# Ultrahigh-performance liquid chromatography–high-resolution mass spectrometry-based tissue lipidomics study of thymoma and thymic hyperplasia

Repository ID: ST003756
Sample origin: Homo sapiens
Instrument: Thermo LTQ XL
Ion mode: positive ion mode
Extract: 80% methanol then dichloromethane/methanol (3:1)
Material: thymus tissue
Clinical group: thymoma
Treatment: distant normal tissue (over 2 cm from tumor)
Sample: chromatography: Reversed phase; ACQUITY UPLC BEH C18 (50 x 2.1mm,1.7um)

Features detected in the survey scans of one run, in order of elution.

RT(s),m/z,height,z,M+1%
991,416.372,4.7e3,-,-
991,173.201,4.1e3,-,-
991,172.096,3.9e3,-,-
991,174.112,3.4e3,-,-
991,823.817,2.9e3,-,-
992,785.659,6.2e3,1,69
992,240.180,3.1e3,-,-
993,833.741,6.9e4,-,-
993,912.798,4.3e4,1,59
993,811.676,7.4e3,1,51
993,112.075,5.0e3,-,-
993,969.726,4.4e3,-,-
993,837.692,4.4e3,-,-
993,738.695,4.2e3,-,-
993,588.604,3.8e3,-,-
993,832.237,3.7e3,-,-
993,280.263,3.3e3,-,-
993,301.140,3.3e3,-,-
993,174.127,3.0e3,-,-
994,105.424,2.1e4,-,-
994,953.751,7.9e3,1,64
994,105.535,6.9e3,-,-
994,429.319,5.3e3,-,-
994,889.723,5.0e3,-,-
994,852.800,4.9e3,-,-
994,180.101,3.6e3,-,-
994,965.961,3.5e3,-,-
994,720.551,3.0e3,-,-
995,105.648,3.0e4,-,-
995,105.759,1.5e4,-,-
995,910.783,1.1e4,1,64
995,925.779,7.8e3,-,-
995,863.707,6.5e3,1,64
995,966.810,3.7e3,-,-
995,146.117,3.1e3,-,-
996,102.645,5.4e4,-,-
996,927.737,2.8e4,1,59
996,943.710,1.4e4,-,-
996,978.849,6.8e3,-,-
996,708.721,4.8e3,-,-
